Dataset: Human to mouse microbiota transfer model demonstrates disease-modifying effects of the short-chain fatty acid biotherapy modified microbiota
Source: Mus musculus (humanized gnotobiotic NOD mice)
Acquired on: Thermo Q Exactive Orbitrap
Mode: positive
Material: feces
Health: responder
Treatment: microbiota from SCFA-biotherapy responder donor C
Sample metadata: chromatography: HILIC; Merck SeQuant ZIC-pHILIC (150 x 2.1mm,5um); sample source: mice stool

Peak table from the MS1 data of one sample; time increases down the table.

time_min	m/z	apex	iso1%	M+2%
10.46	317.1714	1.7e6	-	-
10.46	215.1392	1.2e6	-	-
10.46	392.1824	1.1e6	-	-
10.46	376.1719	1.0e6	-	-
10.48	162.1128	4.9e6	-	-
10.48	398.2045	3.3e6	-	-
10.48	343.2013	1.7e6	-	-
10.48	314.1362	1.5e6	-	-
10.48	226.0922	1.4e6	-	-
10.48	352.1513	1.2e6	-	-
10.49	341.1700	4.3e6	21	-
10.49	255.1184	3.8e6	-	-
10.49	366.1399	2.4e6	-	-
10.49	188.1035	2.1e6	-	-
10.49	226.1186	1.3e6	-	-
10.49	188.0815	1.3e6	-	-
10.49	219.1343	1.2e6	-	-
10.49	225.0872	1.0e6	-	-
10.51	456.2078	1.8e6	-	-
10.51	204.1678	1.5e6	-	-
10.51	388.1225	1.1e6	-	-
10.51	415.1818	9.6e5	-	-
10.52	114.0550	3.9e6	-	-
10.52	468.2541	3.4e6	-	-
10.52	344.1458	2.1e6	-	-
10.52	370.2070	1.1e6	-	-
10.52	333.1657	9.3e5	-	-
10.54	221.1136	3.4e6	-	-
10.54	379.2961	1.5e6	-	-
10.54	388.1483	1.3e6	-	-
10.54	170.0928	1.2e6	-	-
10.54	504.1689	9.9e5	-	-
10.55	228.0742	3.0e6	-	-
10.55	326.1453	2.7e6	-	-
10.55	226.0459	1.7e6	-	-
10.55	325.1134	1.2e6	-	-
10.55	180.0658	1.0e6	-	-
10.57	196.0613	2.4e6	-	-
10.57	142.0502	2.4e6	-	-
10.57	203.0559	2.0e6	-	-
10.57	236.1032	1.8e6	-	-
10.57	796.3074	1.6e6	-	-
10.57	92.1103	1.6e6	-	-
10.58	248.0510	3.3e6	-	-
10.58	152.0709	1.2e6	-	-
10.58	450.2359	1.2e6	-	-
10.58	203.1395	1.2e6	-	-
10.58	335.2023	1.1e6	-	-
10.58	142.0695	1.1e6	-	-
10.58	542.3434	1.0e6	-	-
10.60	165.1027	1.6e6	-	-
10.60	250.0327	1.4e6	-	-
10.60	142.0865	1.3e6	-	-
10.60	556.1667	1.3e6	-	-
10.60	230.0834	1.2e6	-	-
10.60	268.0818	9.7e5	-	-
10.61	156.0771	4.0e6	-	-
10.61	242.0428	3.6e6	-	-
10.61	295.1285	2.6e6	-	-
10.61	370.1614	2.2e6	-	-
10.61	464.1750	1.5e6	-	-
10.61	209.0924	9.9e5	-	-
10.63	437.2402	3.0e6	-	-
10.63	355.2231	3.0e6	-	-
10.63	204.0490	2.9e6	-	-
10.63	268.1180	2.8e6	-	-
10.63	123.0555	2.6e6	-	-
10.63	325.1763	2.5e6	-	-
10.63	314.1596	2.5e6	-	-
10.63	322.1403	1.6e6	-	-
10.63	365.1554	1.5e6	-	-
10.63	246.1451	1.5e6	-	-
10.63	348.0985	1.1e6	-	-
10.63	369.1297	1.1e6	-	-
10.63	372.0752	9.8e5	-	-
10.63	388.1212	9.3e5	-	-
10.64	449.2322	4.5e6	-	-
10.64	204.0610	4.4e6	-	-
10.64	146.0815	4.2e6	-	-
10.64	251.1032	3.2e6	-	-
10.64	359.1577	2.5e6	-	-
10.64	206.0663	1.9e6	-	-
10.64	337.1438	1.8e6	-	-
10.64	267.0965	1.5e6	-	-
10.64	238.1291	9.4e5	-	-
10.66	197.0926	1.9e6	-	-
10.66	243.1345	1.9e6	-	-
10.66	364.1714	1.6e6	-	-
10.66	280.0921	9.9e5	-	-
10.66	140.0345	9.8e5	-	-
10.66	207.0664	9.8e5	-	-
10.67	433.1223	3.3e6	-	-
10.67	266.1138	2.0e6	-	-
10.67	193.1423	1.5e6	-	-
10.67	494.1505	1.2e6	-	-
10.67	250.1435	9.7e5	-	-
10.69	164.0921	4.8e6	-	-
10.69	245.1131	3.3e6	-	-
10.69	194.1032	2.7e6	-	-
10.69	420.1614	1.9e6	-	-
